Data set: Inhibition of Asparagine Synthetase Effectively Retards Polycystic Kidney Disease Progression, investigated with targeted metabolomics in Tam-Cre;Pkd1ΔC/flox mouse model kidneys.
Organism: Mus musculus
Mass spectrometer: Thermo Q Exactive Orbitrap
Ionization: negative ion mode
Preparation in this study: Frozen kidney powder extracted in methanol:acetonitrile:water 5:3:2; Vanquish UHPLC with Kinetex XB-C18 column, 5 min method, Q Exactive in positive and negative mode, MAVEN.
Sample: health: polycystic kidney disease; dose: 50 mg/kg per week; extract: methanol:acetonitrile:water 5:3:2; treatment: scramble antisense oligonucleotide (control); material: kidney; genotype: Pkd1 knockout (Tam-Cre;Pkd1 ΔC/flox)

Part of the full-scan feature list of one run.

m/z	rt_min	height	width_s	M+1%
117.929	2.70	1.7e7	2	8
134.895	2.70	4.0e6	2	-
145.963	2.70	1.9e6	2	-
773.534	2.70	1.2e6	2	44
769.503	2.70	1.0e6	3	-
329.249	2.71	2.3e6	2	24
254.221	2.73	1.6e6	3	7
843.539	2.73	1.2e6	4	49
112.986	2.74	1.1e6	1	-
583.513	2.74	2.8e6	3	43
145.963	2.74	2.2e6	5	-
253.217	2.75	1.0e7	3	-
117.929	2.77	1.7e7	3	-
279.233	2.79	2.9e7	2	19
609.528	2.79	5.3e6	2	37
116.929	2.79	1.6e8	1	0
117.929	2.79	1.8e7	2	-
114.934	2.79	8.2e6	4	-
112.986	2.79	1.2e6	5	-
159.939	2.79	1.1e6	2	13
885.550	2.80	3.2e7	4	53
311.169	2.80	1.6e6	66	25
98.395	2.80	1.6e6	3	-
325.184	2.80	1.4e6	65	-
571.513	2.80	1.1e6	2	40
339.200	2.80	8.0e5	44	-
241.217	2.81	3.7e6	2	16
145.963	2.81	2.1e6	2	-
118.927	2.81	4.8e6	14	-
116.929	2.82	1.5e8	1	-
116.929	2.83	1.6e8	1	-
117.929	2.83	1.9e7	2	-
216.854	2.83	3.6e6	14	-
159.939	2.83	1.1e6	9	-
134.895	2.83	1.8e6	3	-
389.292	2.84	1.4e6	2	21
112.986	2.84	1.3e6	5	-
241.217	2.86	6.2e6	2	18
571.513	2.86	1.8e6	2	36
217.854	2.87	9.4e5	44	-
305.249	2.87	3.5e6	2	20
116.929	2.88	1.5e8	5	0
134.895	2.88	4.7e6	8	-
745.503	2.90	3.2e6	4	37
114.934	2.91	7.4e6	7	-
267.233	2.91	1.4e6	4	19
145.963	2.92	2.2e6	9	-
118.933	2.92	1.1e6	2	-
116.926	2.92	1.1e6	6	-
112.986	2.92	1.2e6	2	-
114.934	2.95	6.3e6	1	-
533.406	2.96	4.1e6	53	-
216.854	2.96	3.7e6	11	-
331.264	2.96	1.3e6	2	27
311.296	2.96	8.2e5	4	-
118.933	2.96	1.2e6	4	-
116.929	2.97	1.3e8	2	-
114.934	3.00	6.6e6	2	-
134.895	3.00	3.3e6	1	-
145.963	3.00	2.2e6	3	-
116.928	3.01	1.5e8	3	-
117.929	3.01	1.7e7	5	-
118.927	3.01	4.6e6	2	-
134.895	3.01	4.2e6	1	-
112.986	3.01	1.3e6	4	-
221.121	3.01	8.5e5	24	-
118.927	3.04	3.9e6	2	-
217.854	3.04	8.2e5	9	-
112.986	3.05	1.2e6	4	-
159.939	3.06	1.1e6	4	-
118.933	3.06	1.1e6	3	-
136.892	3.06	1.7e6	2	-
116.929	3.07	1.4e8	4	0
134.895	3.07	5.6e6	5	-
136.892	3.07	1.5e6	2	-
301.238	3.07	1.1e6	2	17
255.233	3.08	1.0e8	2	17
585.528	3.08	1.3e7	2	42
365.265	3.08	7.9e6	65	18
511.473	3.08	3.2e6	2	34
417.341	3.08	2.0e6	3	27
351.221	3.08	1.8e6	2	15
159.939	3.08	1.3e6	2	-
729.625	3.08	1.1e6	3	-
117.929	3.08	1.7e7	2	7
114.934	3.08	7.8e6	3	-
536.381	3.08	9.5e5	76	-
145.963	3.10	2.1e6	2	-
116.929	3.10	1.4e8	2	0
136.892	3.10	1.6e6	2	-
281.249	3.11	2.6e7	2	19
611.544	3.12	4.1e6	2	40
159.939	3.12	1.3e6	2	-
887.566	3.14	1.2e6	9	51
116.929	3.14	1.3e8	2	-
117.929	3.14	1.7e7	5	-
114.934	3.14	7.6e6	2	-
118.927	3.14	4.0e6	2	-
145.963	3.14	2.0e6	8	-
116.928	3.16	1.5e8	2	-
112.986	3.16	1.5e6	5	-
145.963	3.17	2.0e6	2	-
307.264	3.18	9.2e5	2	19
116.926	3.20	1.0e6	3	-
136.892	3.21	8.1e5	2	-
116.928	3.23	1.4e8	2	0
117.929	3.23	1.6e7	14	-
114.934	3.23	7.0e6	4	-
112.986	3.23	1.3e6	7	-
217.854	3.23	8.8e5	3	-
269.249	3.23	2.4e6	3	16
534.409	3.24	1.2e6	34	-
217.854	3.24	8.9e5	5	-
145.963	3.25	2.1e6	2	-
118.933	3.25	1.3e6	4	-
216.854	3.26	4.2e6	35	-
136.892	3.27	1.3e6	4	-
417.322	3.29	1.1e6	2	23
145.963	3.29	1.9e6	2	-
116.928	3.29	1.4e8	4	0
114.934	3.29	7.0e6	3	-
159.939	3.29	1.4e6	9	-
136.892	3.30	1.6e6	3	-
269.249	3.32	2.5e6	2	19
159.939	3.32	1.5e6	2	-
145.963	3.35	2.0e6	6	-
136.892	3.36	1.4e6	2	-
114.934	3.37	6.3e6	4	-
116.928	3.38	1.3e8	2	-
118.933	3.38	1.1e6	2	-
117.929	3.39	1.5e7	2	-
112.986	3.39	1.4e6	6	3
136.892	3.41	2.3e6	3	-
116.926	3.41	9.5e5	6	-
159.939	3.42	1.6e6	6	-
217.854	3.43	9.1e5	18	-
135.895	3.43	8.0e5	7	7
116.928	3.45	1.3e8	6	0
145.963	3.46	1.8e6	3	-
112.986	3.47	1.3e6	3	-
117.929	3.48	1.7e7	3	6
134.895	3.48	1.1e7	10	-
114.934	3.48	7.5e6	4	-
136.892	3.48	3.5e6	6	-
135.895	3.48	1.2e6	3	-
747.518	3.50	8.6e6	7	41
511.358	3.50	2.0e6	43	-
145.963	3.50	2.0e6	2	-
116.928	3.51	1.5e8	2	0
114.934	3.51	7.0e6	2	-
112.986	3.51	1.4e6	9	-
145.963	3.51	2.0e6	3	-
117.929	3.53	1.5e7	2	-
134.895	3.54	4.3e6	1	-
116.928	3.55	1.4e8	3	0
117.929	3.56	1.7e7	2	-
114.934	3.56	8.0e6	6	-
136.892	3.56	1.8e6	3	-
159.939	3.56	1.7e6	7	-
136.892	3.58	1.2e6	2	-
145.963	3.60	1.9e6	4	-
83.025	3.60	8.3e5	1	-
114.934	3.61	8.0e6	3	-
116.928	3.62	1.6e8	3	0
117.929	3.62	1.8e7	4	-
158.939	3.62	1.5e7	60	2
145.963	3.62	2.0e6	4	-
159.939	3.62	1.8e6	2	-
118.933	3.64	1.2e6	3	-
509.362	3.64	5.0e6	46	28
341.174	3.65	2.3e6	15	13
116.929	3.65	1.4e8	1	0
614.563	3.65	9.7e5	4	20
116.929	3.66	1.3e8	1	0
379.252	3.66	9.1e5	4	-
283.264	3.66	3.3e7	4	19
613.560	3.66	2.5e6	5	-
445.372	3.66	1.2e6	4	32
117.929	3.67	1.7e7	6	-
114.934	3.68	6.5e6	2	-
159.939	3.70	1.4e6	4	-
221.121	3.70	1.3e6	38	-
309.280	3.70	7.6e5	4	22
145.963	3.72	1.9e6	5	-
116.929	3.73	1.1e8	2	-
88.004	3.73	1.1e6	1	-
375.294	3.74	1.5e7	3	20
519.391	3.74	2.7e6	3	33
305.197	3.74	1.2e6	38	13
874.491	3.74	9.9e5	2	53
365.218	3.75	1.7e6	38	-
810.529	3.75	1.5e6	2	39
89.024	3.75	1.3e6	1	-
239.078	3.75	8.9e5	30	-
155.002	3.75	7.4e5	2	-
802.560	3.75	5.0e6	3	48
830.592	3.75	1.8e6	3	50
828.576	3.75	1.1e6	3	47
816.576	3.76	7.2e6	2	50
844.607	3.76	2.3e6	2	51
